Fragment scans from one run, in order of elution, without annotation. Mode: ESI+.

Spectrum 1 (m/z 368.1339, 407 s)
strong (>30%): 366.1295
medium (5-30%): 105.0305 243.0926 244.0974 365.1257
weak (<5%): 163.0719

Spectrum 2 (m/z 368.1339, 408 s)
strong (>30%): 366.1288
medium (5-30%): 105.0301 243.0921 365.1254
weak (<5%): 163.0708 244.0957

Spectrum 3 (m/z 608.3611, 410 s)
strong (>30%): 133.0844 605.4158 606.4191
medium (5-30%): 89.0586 121.0638 144.0754 166.0886 177.1104 247.2030 267.1545 291.2284 407.1985 451.2259 495.2500

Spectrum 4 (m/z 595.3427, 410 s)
strong (>30%): 593.3365 595.3422
medium (5-30%): 89.0590 133.0848 144.0763 177.1110 247.2035 301.1514 407.2002 451.2262 495.2510 593.6713
weak (<5%): 166.0890 291.2294

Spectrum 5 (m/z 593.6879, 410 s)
strong (>30%): 89.0589 121.0641 133.0847 144.0761 166.0893 177.1108 180.1007 247.2032 291.2297 301.1520 407.1989 451.2239 495.2499 591.3983

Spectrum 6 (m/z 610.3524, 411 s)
strong (>30%): 610.3521
medium (5-30%): 89.0587 133.0848 144.0754 177.1107 247.2030 407.2009 451.2254 495.2516 608.0112 608.3466 608.6794
weak (<5%): 121.0635 291.2299

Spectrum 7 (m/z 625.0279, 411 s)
strong (>30%): 622.0208 623.0228 625.0276
medium (5-30%): 89.0587 133.0847 144.0763 177.1105 247.2028 407.1992 451.2258 539.9991 622.6868 623.3550
weak (<5%): 166.0894

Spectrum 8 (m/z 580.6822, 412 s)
strong (>30%): 578.6765 579.0110 580.6824
medium (5-30%): 89.0611 121.0667 133.0884 144.0791 177.1153 247.2101 407.2112 451.2365 495.2645 578.3728
weak (<5%): 291.2372

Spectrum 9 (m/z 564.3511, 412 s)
strong (>30%): 561.4055 562.4088
medium (5-30%): 89.0612 121.0666 133.0878 144.0793 177.1149 247.2096 407.2106 451.2381 495.2636 561.4957 562.4993
weak (<5%): 291.2371

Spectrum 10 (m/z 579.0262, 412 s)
strong (>30%): 89.0613 121.0665 133.0884 144.0802 166.0939 177.1153 247.2107 407.2104 451.2357 495.2650
medium (5-30%): 147.0830 165.0941 291.2367 577.3794

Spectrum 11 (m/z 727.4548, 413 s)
strong (>30%): 727.4544
medium (5-30%): 133.0897 724.4453 724.9479
weak (<5%): 89.0619 144.0814 166.0953 177.1174 247.2127 291.2397 407.2144 451.2424 495.2683 725.4538

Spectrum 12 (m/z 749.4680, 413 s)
strong (>30%): 749.4680
medium (5-30%): 133.0899 746.4595 746.9635
weak (<5%): 89.0621 144.0813 166.0951 177.1177 247.2126 291.2407 359.3042 407.2148 451.2421 747.4706

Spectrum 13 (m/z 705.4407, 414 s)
strong (>30%): 705.4408
medium (5-30%): 133.0897 702.4310 702.9330
weak (<5%): 89.0620 144.0813 166.0957 177.1172 247.2124 291.2399 365.1458 407.2150 451.2419 703.4393

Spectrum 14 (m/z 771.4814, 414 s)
strong (>30%): 771.4818
medium (5-30%): 133.0896 768.4727 768.9807
weak (<5%): 89.0621 144.0813 166.0954 177.1174 188.1090 247.2133 291.2404 407.2149 451.2416 769.4914

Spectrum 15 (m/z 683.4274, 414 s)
strong (>30%): 683.4271
medium (5-30%): 680.4183 680.9207
weak (<5%): 89.0623 133.0896 144.0813 166.0954 177.1172 247.2133 291.2399 407.2149 451.2425 495.2697 681.4242

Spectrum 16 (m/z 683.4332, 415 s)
strong (>30%): 683.4333
medium (5-30%): 680.4248 680.9263
weak (<5%): 89.0630 133.0908 144.0828 166.0969 177.1187 247.2149 291.2429 407.2182 451.2462 495.2747 681.4283

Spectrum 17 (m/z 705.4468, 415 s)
strong (>30%): 705.4470
medium (5-30%): 702.4372 702.9405
weak (<5%): 89.0626 133.0910 144.0828 166.0971 177.1192 247.2153 291.2427 407.2172 451.2449 495.2733 703.4437

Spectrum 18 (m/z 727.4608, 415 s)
strong (>30%): 727.4609
medium (5-30%): 133.0910 724.4516 724.9560
weak (<5%): 89.0627 144.0827 166.0968 177.1188 247.2150 291.2428 407.2180 451.2457 495.2727 725.4600

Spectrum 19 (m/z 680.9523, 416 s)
strong (>30%): 89.0630 133.0905 144.0826 166.0972 177.1192 247.2148 291.2426 365.1495 407.2192 451.2451 677.4672
medium (5-30%): 121.0687 495.2751 678.4709

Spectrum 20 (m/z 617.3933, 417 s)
strong (>30%): 617.3928
medium (5-30%): 614.3839 614.8859
weak (<5%): 89.0631 121.0692 133.0908 144.0825 177.1197 247.2157 291.2431 407.2198 451.2464 495.2750 615.3887

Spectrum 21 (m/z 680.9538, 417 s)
strong (>30%): 89.0628 133.0912 144.0826 166.0975 177.1194 247.2156 291.2437 365.1497 407.2192 451.2462 677.4694 678.4706
medium (5-30%): 121.0693 495.2737

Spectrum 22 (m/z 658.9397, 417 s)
strong (>30%): 89.0630 121.0695 133.0910 144.0831 166.0972 177.1195 247.2154 291.2432 407.2196 451.2455
medium (5-30%): 147.0864 165.0981 188.1116 495.2753

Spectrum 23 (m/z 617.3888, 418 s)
strong (>30%): 617.3888
medium (5-30%): 614.3798 614.8820
weak (<5%): 89.0629 121.0690 133.0903 144.0817 177.1181 247.2137 291.2426 319.2351 407.2158 451.2441 615.3832

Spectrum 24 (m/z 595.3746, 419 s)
strong (>30%): 595.3747
medium (5-30%): 592.3659 592.8677
weak (<5%): 89.0622 121.0682 133.0905 144.0818 177.1188 247.2133 291.2406 407.2169 451.2440 495.2706 593.3688

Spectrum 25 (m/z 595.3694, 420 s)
strong (>30%): 595.3693
medium (5-30%): 592.3604 592.8624
weak (<5%): 89.0617 121.0676 133.0891 144.0807 177.1169 247.2114 291.2386 407.2137 451.2391 495.2651 593.3636

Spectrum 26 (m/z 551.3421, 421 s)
strong (>30%): 551.3426
medium (5-30%): 548.3334 548.8362
weak (<5%): 89.0618 121.0668 133.0892 144.0810 177.1166 247.2124 291.2398 407.2134 451.2399 495.2670 549.3370

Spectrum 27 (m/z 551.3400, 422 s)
strong (>30%): 551.3417
medium (5-30%): 548.3326 548.8328
weak (<5%): 89.0611 121.0670 133.0884 144.0799 177.1164 247.2103 291.2382 407.2117 451.2399 495.2654 549.3380

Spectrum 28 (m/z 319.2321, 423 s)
strong (>30%): 319.2322
medium (5-30%): 106.0389 207.0573 251.0870 317.2078
weak (<5%): 89.0621 277.1061

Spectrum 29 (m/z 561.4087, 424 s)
strong (>30%): 561.4098
weak (<5%): 89.0618 133.0888 177.1170 558.3341 559.3601

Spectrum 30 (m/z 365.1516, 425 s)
strong (>30%): 365.1528
medium (5-30%): 243.1113 327.1963 362.7476
weak (<5%): 81.0737 89.0642 133.0954 149.0691 207.0608 215.0298 277.1116 341.2105 362.2461 363.2188

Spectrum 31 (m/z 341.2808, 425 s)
strong (>30%): 105.0377 341.2802
medium (5-30%): 163.0828
weak (<5%): 106.0415 145.0227 164.0871 189.0531 207.0635 233.0739 249.1299 277.1070 318.7220 335.2060 339.2319

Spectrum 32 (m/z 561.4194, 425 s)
strong (>30%): 561.4203
weak (<5%): 89.0627 133.0918 177.1198 558.3521 559.3596

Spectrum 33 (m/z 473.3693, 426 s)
strong (>30%): 473.3711
weak (<5%): 89.0646 133.0930 471.3241 471.3524

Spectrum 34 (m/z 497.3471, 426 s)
strong (>30%): 497.3471
medium (5-30%): 494.3392 494.8412 495.3340
weak (<5%): 89.0652 133.0926 144.0850 155.0192 177.1224 241.2306 251.0950 431.2709 449.2816 477.3220

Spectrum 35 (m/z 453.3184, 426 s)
strong (>30%): 453.3187
medium (5-30%): 371.2314 450.3103 450.8111 451.3127
weak (<5%): 89.0644 133.0936 207.0667 233.0821 241.2305 251.0967 275.1263 277.1102 353.2226

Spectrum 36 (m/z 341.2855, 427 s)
strong (>30%): 105.0391 163.0851 341.2863
medium (5-30%): 339.2380
weak (<5%): 95.0554 163.0385 164.0881 207.0655 233.0837 251.0939 277.1097 318.2217 321.2286 339.2011

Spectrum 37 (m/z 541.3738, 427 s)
strong (>30%): 541.3756
medium (5-30%): 538.3670 538.8677
weak (<5%): 89.0649 133.0939 144.0854 166.1012 177.1218 221.1516 241.2300 289.1810 331.1913 539.3539 539.6769

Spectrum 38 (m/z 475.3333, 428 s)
strong (>30%): 473.3714 475.3340
medium (5-30%): 472.3250
weak (<5%): 472.8263

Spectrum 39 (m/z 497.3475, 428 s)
strong (>30%): 497.3477
medium (5-30%): 494.3390 494.8407
weak (<5%): 85.1052 89.0649 133.0939 144.0869 155.0206 177.1229 241.2306 333.2090 419.2448 495.3397 495.8411

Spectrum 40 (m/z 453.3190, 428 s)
strong (>30%): 450.3106 453.3201
medium (5-30%): 450.8101 451.3147
weak (<5%): 89.0642 133.0942 207.0663 233.0822 241.2278 251.0923 277.1129 371.2312 428.2944 451.8128

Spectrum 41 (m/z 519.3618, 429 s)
strong (>30%): 517.4000 519.3619
medium (5-30%): 516.3538 516.8555
weak (<5%): 133.0938

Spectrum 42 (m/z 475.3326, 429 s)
strong (>30%): 473.3707 475.3327
medium (5-30%): 472.3243 472.8249

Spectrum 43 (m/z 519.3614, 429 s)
strong (>30%): 517.3988 519.3614
medium (5-30%): 516.3524 516.8545
weak (<5%): 89.0646 133.0937

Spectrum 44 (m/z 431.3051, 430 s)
strong (>30%): 429.3428
medium (5-30%): 253.2090 271.2207 272.2246 428.2966 428.7967 431.3051
weak (<5%): 161.1416 251.0959 413.3286

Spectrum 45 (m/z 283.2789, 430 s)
strong (>30%): 69.0739 81.0743 83.0898 93.0756 95.0912 97.0708 97.1060 107.0910 109.1063 121.1074 135.1249 149.1410 177.1739
medium (5-30%): 139.1212

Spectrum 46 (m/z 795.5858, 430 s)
strong (>30%): 795.5862
weak (<5%): 793.5684

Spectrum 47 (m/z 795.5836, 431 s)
strong (>30%): 795.5843
weak (<5%): 793.5665

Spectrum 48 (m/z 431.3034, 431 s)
strong (>30%): 271.2202 428.2944 428.7971 429.3411 431.3031
medium (5-30%): 161.1415 253.2094 272.2241 355.2831 413.3254
weak (<5%): 233.0817 251.0946 273.2343 277.1113

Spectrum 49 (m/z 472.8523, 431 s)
strong (>30%): 89.0644 133.0930 177.1220 233.0841 251.0933 277.1105 450.3101 471.3231 471.3501
medium (5-30%): 85.1055 144.0841 207.0650 333.2043 450.8175

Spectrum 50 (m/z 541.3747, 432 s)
strong (>30%): 541.3745
medium (5-30%): 538.3654 538.8684
weak (<5%): 85.1055 89.0642 133.0932 144.0855 166.1007 177.1210 221.1488 241.2284 333.2079 363.1798 539.3685

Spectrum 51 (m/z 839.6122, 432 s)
strong (>30%): 839.6130
weak (<5%): 133.0928 837.5979

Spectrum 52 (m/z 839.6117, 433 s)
strong (>30%): 839.6124
weak (<5%): 133.0935 837.5981

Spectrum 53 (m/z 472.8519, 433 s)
strong (>30%): 89.0634 133.0922 144.0845 177.1219 207.0650 233.0812 251.0939 277.1100 450.3082
medium (5-30%): 85.1072 221.1504 333.2086 450.8098 471.3236

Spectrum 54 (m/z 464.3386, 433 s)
strong (>30%): 89.0646 133.0933 177.1222 464.3321
medium (5-30%): 85.1062 165.1002 207.0652 251.0929 277.1096 294.3312 333.2043 415.2050 433.2157 439.2860

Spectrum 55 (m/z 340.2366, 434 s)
strong (>30%): 340.2375
medium (5-30%): 105.0391 161.0735 163.0370 163.0837 183.0887 189.0527 207.0660 233.0823 249.1297 251.0935 277.1101 318.2230 321.1373

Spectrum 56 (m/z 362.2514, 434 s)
strong (>30%): 362.2519
medium (5-30%): 161.0736 163.0362 183.0886 189.0558 207.0653 233.0835 251.0941 277.1117 321.1387 340.2372
weak (<5%): 205.1042 249.1306 340.7391

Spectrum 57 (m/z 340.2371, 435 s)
strong (>30%): 340.2383
medium (5-30%): 105.0385 161.0735 163.0363 163.0843 181.0486 183.0881 207.0659 227.1187 233.0822 251.0944 277.1116 318.2224 321.1393

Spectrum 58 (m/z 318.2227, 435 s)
strong (>30%): 207.0655 251.0939 318.2235
medium (5-30%): 149.0679 161.0746 163.0369 181.0479 183.0907 189.0538 205.1009 227.1182 233.0834 277.1110 296.2081

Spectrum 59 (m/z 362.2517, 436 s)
strong (>30%): 362.2519
medium (5-30%): 161.0762 183.0881 207.0654 233.0834 251.0946 277.1101 321.1393 340.2382
weak (<5%): 163.0356 181.0498 227.1161 249.1325 271.1460

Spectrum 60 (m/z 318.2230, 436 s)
strong (>30%): 251.0942 318.2241
medium (5-30%): 149.0675 161.0746 163.0369 181.0488 183.0880 189.0541 205.1020 207.0657 227.1166 233.0831 277.1107 296.2094

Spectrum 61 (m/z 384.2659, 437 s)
strong (>30%): 384.2664
medium (5-30%): 207.0661 233.0824 251.0947 277.1117 321.1404 362.2518
weak (<5%): 161.0756 163.0370 181.0485 189.0522 225.0772 249.1289 362.7529

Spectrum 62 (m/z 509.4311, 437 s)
strong (>30%): 89.0645 133.0934 177.1220 507.3523
medium (5-30%): 71.0892 85.1055 274.1967 289.1766 296.2097 333.2063 340.2397 475.3314 483.3162 483.8195

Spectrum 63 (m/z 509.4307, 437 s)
strong (>30%): 89.0645 133.0930 177.1218 507.3549
medium (5-30%): 71.0881 85.1056 221.1515 251.0903 277.1113 289.1785 327.2188 333.2065 475.3274 483.3150

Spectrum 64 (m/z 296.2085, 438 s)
strong (>30%): 207.0656 233.0820 251.0946 296.2088
medium (5-30%): 145.0255 161.0739 163.0366 181.0490 183.0889 189.0531 205.1028 225.0759 274.1925 277.1106

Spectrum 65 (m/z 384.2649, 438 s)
strong (>30%): 384.2654
medium (5-30%): 207.0655 233.0815 251.0930 277.1103 321.1379 362.2506
weak (<5%): 161.0743 163.0364 183.0896 189.0523 340.2390 362.7510 365.1664

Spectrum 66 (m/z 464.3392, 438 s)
strong (>30%): 89.0645 133.0930 165.1005 177.1209
medium (5-30%): 71.0895 85.1052 274.1976 283.1896 289.1778 318.2212 333.2082 389.2755 415.2937 439.2860

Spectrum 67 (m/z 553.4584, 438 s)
strong (>30%): 89.0643 133.0928 177.1219
medium (5-30%): 85.1055 113.1388 296.2086 318.2246 318.7225 340.2368 504.3536 519.3574 527.3428 527.8448 551.3838

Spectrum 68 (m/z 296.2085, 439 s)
strong (>30%): 207.0654 251.0934 296.2084
medium (5-30%): 145.0244 161.0742 163.0358 181.0474 183.0874 189.0542 205.1020 225.0777 233.0821 274.1954 277.1095

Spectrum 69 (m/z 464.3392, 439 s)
strong (>30%): 89.0639 133.0937 165.0989 177.1231 318.2217
medium (5-30%): 71.0886 85.1054 251.0951 252.1812 283.1910 289.1768 296.2086 333.2063 415.2946

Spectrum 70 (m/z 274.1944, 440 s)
strong (>30%): 161.0747 163.0363 181.0472 183.0877 189.0534 207.0653 233.0823 251.0942 274.1945
medium (5-30%): 119.0074 139.0591 145.0262 148.0648 225.0766

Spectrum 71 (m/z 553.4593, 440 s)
strong (>30%): 89.0646 133.0934 177.1218
medium (5-30%): 71.0904 85.1060 134.0958 296.2090 318.2238 340.2381 362.2514 384.2649 504.3546 519.3605 551.3827

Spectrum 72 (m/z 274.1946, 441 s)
strong (>30%): 145.0251 161.0735 163.0365 181.0490 183.0882 189.0541 207.0654 233.0822 251.0938 274.1946
medium (5-30%): 119.0072 139.0592 148.0656 225.0768

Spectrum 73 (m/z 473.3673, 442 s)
strong (>30%): 473.3694
weak (<5%): 89.0641 133.0933 177.1217 233.0817 251.0948 277.1091 450.3058 471.3515

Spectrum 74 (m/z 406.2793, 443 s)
strong (>30%): 406.2798
medium (5-30%): 207.0657 233.0829 251.0931 277.1111 384.2661
weak (<5%): 161.0737 163.0379 181.0484 205.1038 252.1801 315.1743 321.1391 384.7671

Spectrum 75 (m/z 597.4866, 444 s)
strong (>30%): 89.0643 133.0930 177.1216
medium (5-30%): 85.1052 134.0964 183.2206 318.2237 340.2364 362.2517 384.2661 384.7667 531.4117 548.3842 594.4181

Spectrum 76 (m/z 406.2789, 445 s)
strong (>30%): 406.2787
medium (5-30%): 161.0732 207.0640 233.0814 251.0942 252.1783 277.1100 321.1376 384.2662
weak (<5%): 163.0367 181.0483 205.1003 365.1692 384.7702

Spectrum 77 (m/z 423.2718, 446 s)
strong (>30%): 153.0029 162.9879 180.9992
medium (5-30%): 134.9912 199.0107
weak (<5%): 182.0027 237.0652

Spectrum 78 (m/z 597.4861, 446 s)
strong (>30%): 89.0643 133.0927 177.1212 384.2660 384.7672
medium (5-30%): 71.0896 85.1059 183.2209 318.2231 340.2363 362.2534 385.2692 531.4124 548.3824

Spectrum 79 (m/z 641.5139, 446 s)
strong (>30%): 89.0642 133.0927 177.1219 325.2149 337.1222 428.2940 428.7956
medium (5-30%): 85.1050 183.2207 340.2363 362.2496 575.4427 592.4099 638.4474

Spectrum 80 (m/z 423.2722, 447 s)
strong (>30%): 153.0029 162.9878 180.9993
medium (5-30%): 134.9913 199.0107
weak (<5%): 182.0027 237.0647

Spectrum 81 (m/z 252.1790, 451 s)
strong (>30%): 119.0076 126.0508 139.0579 148.0646 161.0731 163.0356 181.0468 189.0546 207.0647 233.0808
medium (5-30%): 100.9954 145.0230 225.0748 252.1794

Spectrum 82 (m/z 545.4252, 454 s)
strong (>30%): 545.4260
weak (<5%): 487.3837 503.3459 543.4106

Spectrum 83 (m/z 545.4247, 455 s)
strong (>30%): 545.4254
weak (<5%): 337.1194 487.3867 503.3474 543.4088

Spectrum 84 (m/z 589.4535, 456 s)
strong (>30%): 589.4534
weak (<5%): 547.3770 587.4381

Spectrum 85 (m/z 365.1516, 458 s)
strong (>30%): 365.1516
medium (5-30%): 161.0722 181.0485 204.1466 207.0660 233.0817 251.0909 277.1033 321.1329 337.2219 362.2482 362.7503 363.2458
weak (<5%): 340.7316

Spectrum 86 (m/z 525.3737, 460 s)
strong (>30%): 525.3732
medium (5-30%): 89.0633 133.0916 177.1200 327.2151
weak (<5%): 85.1055 183.2202 239.1605 283.1873 509.4264 522.3690 522.8696 523.3522 523.4207

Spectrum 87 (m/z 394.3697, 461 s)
strong (>30%): 89.0625 133.0931 151.1033 195.1319 303.1979 391.7715
medium (5-30%): 71.0894 85.1062 177.1214 207.0634 277.1046 285.1861 337.1208 392.2930

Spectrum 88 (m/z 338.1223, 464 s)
strong (>30%): 98.9784 116.9892 159.0047 177.0143 338.1232
medium (5-30%): 133.1031 145.1094 195.0274 215.0352

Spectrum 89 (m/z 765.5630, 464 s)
strong (>30%): 765.5629
weak (<5%): 337.1191 762.5446 763.5251

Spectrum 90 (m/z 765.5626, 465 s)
strong (>30%): 765.5631
weak (<5%): 337.1198 762.5217 763.5377

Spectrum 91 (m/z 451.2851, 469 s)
strong (>30%): 451.2849
medium (5-30%): 205.1702 229.1673 233.1634 395.2191 449.3151
weak (<5%): 107.0901 121.1070 133.0920 149.0659 215.1523 247.1787 435.3486 449.2633

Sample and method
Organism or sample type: Homo sapiens
Mass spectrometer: impact
Preparation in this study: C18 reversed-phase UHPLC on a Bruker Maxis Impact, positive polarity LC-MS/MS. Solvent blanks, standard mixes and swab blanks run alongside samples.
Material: Stool
Method: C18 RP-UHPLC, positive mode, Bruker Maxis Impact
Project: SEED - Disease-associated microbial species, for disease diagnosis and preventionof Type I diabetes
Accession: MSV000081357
